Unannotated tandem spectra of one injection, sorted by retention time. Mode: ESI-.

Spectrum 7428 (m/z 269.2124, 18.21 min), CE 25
ions:
  - {mz: 92.927, I: 34}
  - {mz: 94.923, I: 24}
  - {mz: 105.082, I: 6}
  - {mz: 107.048, I: 9}
  - {mz: 149.096, I: 8}
  - {mz: 150.885, I: 7}
  - {mz: 152.883, I: 7}
  - {mz: 269.212, I: 100}

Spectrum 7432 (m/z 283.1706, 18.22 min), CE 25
ions:
  - {mz: 107.048, I: 19}
  - {mz: 154.079, I: 10}
  - {mz: 163.112, I: 20}
  - {mz: 237.779, I: 10}
  - {mz: 283.167, I: 100}

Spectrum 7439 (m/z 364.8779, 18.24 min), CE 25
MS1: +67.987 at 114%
ions:
  - {mz: 92.927, I: 100}
  - {mz: 102.955, I: 59}
  - {mz: 111.145, I: 12}
  - {mz: 228.902, I: 16}

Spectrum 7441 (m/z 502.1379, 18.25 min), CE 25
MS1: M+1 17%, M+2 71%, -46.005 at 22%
ions:
  - {mz: 220.854, I: 30}
  - {mz: 255.726, I: 19}
  - {mz: 311.338, I: 19}
  - {mz: 314.794, I: 18}
  - {mz: 456.132, I: 100}

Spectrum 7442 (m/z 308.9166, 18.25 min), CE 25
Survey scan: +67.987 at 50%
ions:
  - {mz: 104.953, I: 100}
  - {mz: 112.984, I: 15}
  - {mz: 118.942, I: 7}
  - {mz: 167.102, I: 7}
  - {mz: 220.853, I: 20}

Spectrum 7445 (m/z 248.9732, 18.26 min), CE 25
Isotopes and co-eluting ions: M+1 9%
ions:
  - {mz: 112.984, I: 3}
  - {mz: 248.973, I: 100}

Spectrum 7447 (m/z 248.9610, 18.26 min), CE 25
ions:
  - {mz: 112.984, I: 100}

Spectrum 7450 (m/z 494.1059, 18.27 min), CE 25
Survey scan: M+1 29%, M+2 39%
ions:
  - {mz: 98.863, I: 9}
  - {mz: 204.840, I: 10}
  - {mz: 221.904, I: 9}
  - {mz: 222.850, I: 30}
  - {mz: 301.355, I: 11}
  - {mz: 456.133, I: 35}
  - {mz: 458.130, I: 100}
  - {mz: 494.105, I: 69}

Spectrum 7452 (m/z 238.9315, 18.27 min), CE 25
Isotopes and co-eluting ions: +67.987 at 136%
ions:
  - {mz: 102.956, I: 100}
  - {mz: 112.984, I: 8}
  - {mz: 195.138, I: 12}

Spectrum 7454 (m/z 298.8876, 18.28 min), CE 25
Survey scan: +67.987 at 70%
ions:
  - {mz: 94.924, I: 100}
  - {mz: 102.955, I: 28}
  - {mz: 104.952, I: 27}
  - {mz: 115.111, I: 7}
  - {mz: 252.998, I: 7}

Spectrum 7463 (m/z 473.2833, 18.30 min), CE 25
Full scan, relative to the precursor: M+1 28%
ions:
  - {mz: 149.098, I: 5}
  - {mz: 174.923, I: 5}
  - {mz: 210.841, I: 6}
  - {mz: 282.787, I: 5}
  - {mz: 296.907, I: 6}
  - {mz: 344.887, I: 5}
  - {mz: 473.282, I: 100}

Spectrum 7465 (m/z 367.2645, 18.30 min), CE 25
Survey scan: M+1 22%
ions:
  - {mz: 94.923, I: 29}
  - {mz: 104.952, I: 12}
  - {mz: 201.935, I: 10}
  - {mz: 230.900, I: 11}
  - {mz: 231.932, I: 12}
  - {mz: 257.293, I: 10}
  - {mz: 367.264, I: 100}

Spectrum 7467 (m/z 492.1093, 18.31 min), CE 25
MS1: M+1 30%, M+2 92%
ions:
  - {mz: 89.509, I: 6}
  - {mz: 89.515, I: 6}
  - {mz: 97.475, I: 8}
  - {mz: 97.480, I: 11}
  - {mz: 150.616, I: 6}
  - {mz: 220.852, I: 32}
  - {mz: 456.132, I: 100}
  - {mz: 492.108, I: 41}

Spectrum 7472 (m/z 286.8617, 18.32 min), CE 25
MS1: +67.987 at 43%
ions:
  - {mz: 75.662, I: 5}
  - {mz: 82.437, I: 5}
  - {mz: 92.927, I: 100}
  - {mz: 95.554, I: 6}
  - {mz: 97.475, I: 11}
  - {mz: 97.481, I: 11}
  - {mz: 101.666, I: 5}
  - {mz: 102.955, I: 6}
  - {mz: 150.885, I: 7}

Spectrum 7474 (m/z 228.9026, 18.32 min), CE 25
ions:
  - {mz: 92.927, I: 100}
  - {mz: 102.955, I: 35}
  - {mz: 135.088, I: 7}
  - {mz: 167.143, I: 7}
  - {mz: 211.133, I: 14}

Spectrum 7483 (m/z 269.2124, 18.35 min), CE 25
ions:
  - {mz: 92.927, I: 31}
  - {mz: 94.923, I: 19}
  - {mz: 107.049, I: 11}
  - {mz: 150.885, I: 8}
  - {mz: 152.883, I: 8}
  - {mz: 223.015, I: 5}
  - {mz: 225.221, I: 6}
  - {mz: 269.213, I: 100}

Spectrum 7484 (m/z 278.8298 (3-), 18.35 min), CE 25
ions:
  - {mz: 91.762, I: 19}
  - {mz: 92.927, I: 100}
  - {mz: 94.924, I: 94}
  - {mz: 97.477, I: 24}
  - {mz: 152.883, I: 28}
  - {mz: 160.041, I: 17}
  - {mz: 210.842, I: 46}
  - {mz: 219.736, I: 15}
  - {mz: 227.651, I: 15}
  - {mz: 277.150, I: 16}

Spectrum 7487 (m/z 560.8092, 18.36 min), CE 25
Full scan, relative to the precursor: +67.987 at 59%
ions:
  - {mz: 82.055, I: 77}
  - {mz: 97.480, I: 100}
  - {mz: 100.774, I: 72}
  - {mz: 127.083, I: 79}
  - {mz: 143.498, I: 79}
  - {mz: 176.758, I: 90}
  - {mz: 189.549, I: 69}

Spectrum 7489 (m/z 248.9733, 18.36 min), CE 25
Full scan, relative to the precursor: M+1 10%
ions:
  - {mz: 112.984, I: 2}
  - {mz: 248.973, I: 100}

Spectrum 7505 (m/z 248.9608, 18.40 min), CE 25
ions:
  - {mz: 112.984, I: 100}

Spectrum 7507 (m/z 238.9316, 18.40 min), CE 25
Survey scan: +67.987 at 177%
ions:
  - {mz: 94.875, I: 3}
  - {mz: 102.955, I: 100}
  - {mz: 112.984, I: 10}
  - {mz: 195.139, I: 6}

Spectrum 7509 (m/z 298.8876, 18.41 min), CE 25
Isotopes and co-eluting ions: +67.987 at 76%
ions:
  - {mz: 94.924, I: 100}
  - {mz: 102.955, I: 20}
  - {mz: 104.952, I: 27}
  - {mz: 252.998, I: 7}
  - {mz: 262.894, I: 7}

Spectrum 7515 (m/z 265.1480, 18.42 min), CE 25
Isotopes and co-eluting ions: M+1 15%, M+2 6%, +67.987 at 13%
ions:
  - {mz: 96.958, I: 7}
  - {mz: 200.777, I: 2}
  - {mz: 219.847, I: 2}
  - {mz: 227.177, I: 2}
  - {mz: 244.260, I: 2}
  - {mz: 244.932, I: 2}
  - {mz: 265.148, I: 100}

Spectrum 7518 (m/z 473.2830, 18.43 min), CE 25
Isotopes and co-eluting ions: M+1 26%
ions:
  - {mz: 92.926, I: 6}
  - {mz: 97.001, I: 5}
  - {mz: 98.996, I: 4}
  - {mz: 102.084, I: 5}
  - {mz: 105.117, I: 5}
  - {mz: 160.102, I: 5}
  - {mz: 377.051, I: 6}
  - {mz: 473.281, I: 100}

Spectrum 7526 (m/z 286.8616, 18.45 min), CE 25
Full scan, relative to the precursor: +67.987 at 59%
ions:
  - {mz: 92.927, I: 100}
  - {mz: 102.955, I: 12}
  - {mz: 121.861, I: 6}

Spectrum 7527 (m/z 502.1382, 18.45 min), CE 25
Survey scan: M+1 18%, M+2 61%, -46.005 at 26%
ions:
  - {mz: 194.792, I: 13}
  - {mz: 220.854, I: 15}
  - {mz: 410.685, I: 15}
  - {mz: 456.134, I: 100}

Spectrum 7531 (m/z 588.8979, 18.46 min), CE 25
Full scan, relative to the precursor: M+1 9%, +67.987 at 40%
ions:
  - {mz: 112.984, I: 95}
  - {mz: 144.841, I: 47}
  - {mz: 183.140, I: 37}
  - {mz: 248.960, I: 71}
  - {mz: 274.775, I: 36}
  - {mz: 579.307, I: 58}
  - {mz: 579.390, I: 100}

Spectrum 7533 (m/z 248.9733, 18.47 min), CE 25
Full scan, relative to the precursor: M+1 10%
ions:
  - {mz: 112.984, I: 3}
  - {mz: 248.973, I: 100}

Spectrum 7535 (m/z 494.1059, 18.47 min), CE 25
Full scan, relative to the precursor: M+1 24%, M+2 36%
ions:
  - {mz: 143.910, I: 7}
  - {mz: 163.135, I: 7}
  - {mz: 220.855, I: 8}
  - {mz: 222.850, I: 27}
  - {mz: 237.929, I: 7}
  - {mz: 305.295, I: 8}
  - {mz: 444.413, I: 9}
  - {mz: 456.132, I: 38}
  - {mz: 458.130, I: 100}
  - {mz: 494.106, I: 57}

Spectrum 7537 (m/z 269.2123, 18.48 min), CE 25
ions:
  - {mz: 92.927, I: 31}
  - {mz: 94.896, I: 5}
  - {mz: 94.923, I: 24}
  - {mz: 100.869, I: 5}
  - {mz: 107.049, I: 12}
  - {mz: 152.883, I: 12}
  - {mz: 180.223, I: 6}
  - {mz: 269.212, I: 100}

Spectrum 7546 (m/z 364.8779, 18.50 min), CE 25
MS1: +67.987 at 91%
ions:
  - {mz: 92.927, I: 100}
  - {mz: 97.477, I: 23}
  - {mz: 102.955, I: 86}
  - {mz: 128.440, I: 12}
  - {mz: 128.760, I: 11}
  - {mz: 228.903, I: 30}

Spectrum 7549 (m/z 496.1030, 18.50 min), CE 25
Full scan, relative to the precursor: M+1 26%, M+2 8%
ions:
  - {mz: 81.106, I: 31}
  - {mz: 395.729, I: 31}
  - {mz: 458.132, I: 100}
  - {mz: 460.127, I: 95}
  - {mz: 496.102, I: 72}

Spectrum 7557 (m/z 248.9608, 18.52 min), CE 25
ions:
  - {mz: 112.984, I: 100}

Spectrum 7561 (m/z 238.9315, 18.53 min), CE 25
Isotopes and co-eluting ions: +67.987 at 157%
ions:
  - {mz: 102.955, I: 100}
  - {mz: 112.984, I: 5}
  - {mz: 119.895, I: 4}
  - {mz: 195.139, I: 10}

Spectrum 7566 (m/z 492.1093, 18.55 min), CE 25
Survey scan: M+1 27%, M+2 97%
ions:
  - {mz: 108.958, I: 6}
  - {mz: 110.093, I: 6}
  - {mz: 210.189, I: 6}
  - {mz: 220.852, I: 27}
  - {mz: 234.220, I: 6}
  - {mz: 340.008, I: 7}
  - {mz: 353.718, I: 6}
  - {mz: 383.104, I: 12}
  - {mz: 456.133, I: 100}
  - {mz: 492.108, I: 37}

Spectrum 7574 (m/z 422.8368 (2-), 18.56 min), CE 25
ions:
  - {mz: 75.978, I: 25}
  - {mz: 92.926, I: 100}
  - {mz: 97.479, I: 46}
  - {mz: 210.871, I: 22}
  - {mz: 218.874, I: 48}
  - {mz: 554.540, I: 31}

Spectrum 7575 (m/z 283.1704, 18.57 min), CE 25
ions:
  - {mz: 125.844, I: 14}
  - {mz: 163.111, I: 31}
  - {mz: 275.242, I: 12}
  - {mz: 283.167, I: 100}

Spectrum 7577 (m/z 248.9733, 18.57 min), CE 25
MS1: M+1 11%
ions:
  - {mz: 112.984, I: 2}
  - {mz: 248.973, I: 100}

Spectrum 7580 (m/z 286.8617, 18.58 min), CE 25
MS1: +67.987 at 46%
ions:
  - {mz: 79.093, I: 6}
  - {mz: 92.927, I: 100}
  - {mz: 98.133, I: 7}
  - {mz: 98.930, I: 6}
  - {mz: 102.954, I: 6}
  - {mz: 136.114, I: 6}
  - {mz: 143.905, I: 6}
  - {mz: 218.874, I: 7}

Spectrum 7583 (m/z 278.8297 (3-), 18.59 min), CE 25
ions:
  - {mz: 92.927, I: 100}
  - {mz: 94.924, I: 99}
  - {mz: 97.478, I: 17}
  - {mz: 152.883, I: 17}
  - {mz: 178.273, I: 13}
  - {mz: 182.073, I: 13}
  - {mz: 210.842, I: 36}
  - {mz: 282.989, I: 14}
  - {mz: 456.848, I: 17}
  - {mz: 714.818, I: 14}

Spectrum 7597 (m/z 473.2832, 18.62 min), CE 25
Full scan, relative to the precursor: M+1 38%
ions:
  - {mz: 88.024, I: 7}
  - {mz: 92.926, I: 11}
  - {mz: 225.217, I: 7}
  - {mz: 328.404, I: 7}
  - {mz: 398.915, I: 7}
  - {mz: 473.281, I: 100}

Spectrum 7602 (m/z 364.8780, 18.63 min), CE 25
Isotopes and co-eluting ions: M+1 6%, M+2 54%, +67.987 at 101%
ions:
  - {mz: 79.079, I: 8}
  - {mz: 92.927, I: 100}
  - {mz: 102.955, I: 57}
  - {mz: 124.986, I: 9}
  - {mz: 126.866, I: 8}
  - {mz: 228.902, I: 16}

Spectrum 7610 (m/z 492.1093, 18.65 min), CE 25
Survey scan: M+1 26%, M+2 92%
ions:
  - {mz: 139.179, I: 5}
  - {mz: 220.853, I: 30}
  - {mz: 238.852, I: 6}
  - {mz: 288.296, I: 5}
  - {mz: 298.161, I: 5}
  - {mz: 341.964, I: 6}
  - {mz: 376.857, I: 5}
  - {mz: 383.103, I: 7}
  - {mz: 456.133, I: 100}
  - {mz: 492.106, I: 30}

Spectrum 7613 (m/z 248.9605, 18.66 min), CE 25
ions:
  - {mz: 112.984, I: 100}

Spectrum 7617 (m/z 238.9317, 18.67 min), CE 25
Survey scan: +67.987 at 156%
ions:
  - {mz: 86.907, I: 3}
  - {mz: 102.955, I: 100}
  - {mz: 112.984, I: 10}
  - {mz: 164.941, I: 4}
  - {mz: 195.101, I: 4}
  - {mz: 195.138, I: 13}
  - {mz: 206.205, I: 3}
  - {mz: 222.880, I: 4}

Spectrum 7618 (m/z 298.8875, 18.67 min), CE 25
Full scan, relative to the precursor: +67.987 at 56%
ions:
  - {mz: 81.031, I: 6}
  - {mz: 94.026, I: 7}
  - {mz: 94.924, I: 100}
  - {mz: 102.955, I: 15}
  - {mz: 104.952, I: 29}
  - {mz: 262.893, I: 10}

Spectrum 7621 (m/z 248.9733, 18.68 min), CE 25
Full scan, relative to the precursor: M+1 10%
ions:
  - {mz: 112.984, I: 2}
  - {mz: 248.973, I: 100}

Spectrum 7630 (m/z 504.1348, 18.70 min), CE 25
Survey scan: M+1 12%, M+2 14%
ions:
  - {mz: 97.004, I: 28}
  - {mz: 118.009, I: 23}
  - {mz: 222.850, I: 45}
  - {mz: 252.938, I: 25}
  - {mz: 412.793, I: 21}
  - {mz: 458.129, I: 100}

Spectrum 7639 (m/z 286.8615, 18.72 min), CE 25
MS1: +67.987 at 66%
ions:
  - {mz: 92.927, I: 100}
  - {mz: 102.955, I: 6}
  - {mz: 119.987, I: 6}
  - {mz: 150.886, I: 8}

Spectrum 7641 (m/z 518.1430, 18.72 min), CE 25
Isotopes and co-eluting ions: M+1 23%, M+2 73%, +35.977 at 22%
ions:
  - {mz: 119.946, I: 65}
  - {mz: 245.220, I: 37}
  - {mz: 409.137, I: 100}
  - {mz: 458.123, I: 58}
  - {mz: 482.167, I: 60}

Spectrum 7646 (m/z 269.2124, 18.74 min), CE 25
ions:
  - {mz: 92.927, I: 49}
  - {mz: 94.923, I: 18}
  - {mz: 149.096, I: 12}
  - {mz: 152.883, I: 11}
  - {mz: 263.726, I: 7}
  - {mz: 269.212, I: 100}

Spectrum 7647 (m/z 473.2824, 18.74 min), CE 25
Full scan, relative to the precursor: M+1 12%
ions:
  - {mz: 92.926, I: 8}
  - {mz: 97.476, I: 11}
  - {mz: 123.479, I: 6}
  - {mz: 136.487, I: 6}
  - {mz: 146.402, I: 6}
  - {mz: 193.187, I: 6}
  - {mz: 199.662, I: 6}
  - {mz: 375.627, I: 6}
  - {mz: 439.629, I: 8}
  - {mz: 473.282, I: 100}

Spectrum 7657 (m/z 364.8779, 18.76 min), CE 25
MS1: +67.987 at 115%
ions:
  - {mz: 87.891, I: 13}
  - {mz: 92.030, I: 13}
  - {mz: 92.927, I: 100}
  - {mz: 101.096, I: 14}
  - {mz: 102.956, I: 87}
  - {mz: 199.884, I: 14}
  - {mz: 228.903, I: 31}
  - {mz: 265.175, I: 13}

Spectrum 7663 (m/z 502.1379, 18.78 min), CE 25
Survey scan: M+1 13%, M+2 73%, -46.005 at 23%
ions:
  - {mz: 97.024, I: 22}
  - {mz: 119.946, I: 23}
  - {mz: 203.139, I: 20}
  - {mz: 220.853, I: 41}
  - {mz: 277.002, I: 25}
  - {mz: 295.012, I: 18}
  - {mz: 456.133, I: 100}

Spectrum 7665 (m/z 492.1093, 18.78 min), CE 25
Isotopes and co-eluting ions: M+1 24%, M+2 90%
ions:
  - {mz: 220.853, I: 19}
  - {mz: 287.185, I: 5}
  - {mz: 292.823, I: 6}
  - {mz: 383.103, I: 12}
  - {mz: 435.216, I: 6}
  - {mz: 456.133, I: 100}
  - {mz: 492.109, I: 36}

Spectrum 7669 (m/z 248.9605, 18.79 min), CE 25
ions:
  - {mz: 112.984, I: 100}

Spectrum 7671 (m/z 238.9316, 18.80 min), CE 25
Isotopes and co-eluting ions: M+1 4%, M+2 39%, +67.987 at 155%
ions:
  - {mz: 75.096, I: 4}
  - {mz: 102.956, I: 100}
  - {mz: 104.863, I: 3}
  - {mz: 107.910, I: 3}
  - {mz: 112.984, I: 7}
  - {mz: 171.805, I: 4}
  - {mz: 195.139, I: 8}

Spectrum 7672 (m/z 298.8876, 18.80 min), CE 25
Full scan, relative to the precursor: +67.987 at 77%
ions:
  - {mz: 75.901, I: 6}
  - {mz: 94.924, I: 100}
  - {mz: 102.955, I: 23}
  - {mz: 104.952, I: 27}
  - {mz: 204.171, I: 8}
  - {mz: 260.201, I: 8}
  - {mz: 267.118, I: 8}

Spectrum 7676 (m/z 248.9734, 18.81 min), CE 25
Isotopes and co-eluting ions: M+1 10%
ions:
  - {mz: 112.984, I: 3}
  - {mz: 248.973, I: 100}

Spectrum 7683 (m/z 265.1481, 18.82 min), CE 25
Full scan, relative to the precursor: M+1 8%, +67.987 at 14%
ions:
  - {mz: 83.782, I: 3}
  - {mz: 96.958, I: 9}
  - {mz: 97.477, I: 4}
  - {mz: 140.658, I: 3}
  - {mz: 265.148, I: 100}

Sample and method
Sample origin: Homo sapiens
Acquired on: Thermo Q Exactive Orbitrap
Study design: Targeted lipidomics of RCC4 clear cell renal carcinoma cells comparing STBD1 knockdown with control shRNA cells. The study asks how STBD1 affects lipid composition and lipid droplet metabolism. Runs were acquired in positive and negative ion mode, with pooled QC runs.
Genotype: STBD1 knockdown (shSTBD1)
Extract: methanol-chloroform lipid extraction
Material: renal cancer cells
Method: negative ion mode
Strain: RCC4
Medium: DMEM with 10% fetal bovine serum
Title: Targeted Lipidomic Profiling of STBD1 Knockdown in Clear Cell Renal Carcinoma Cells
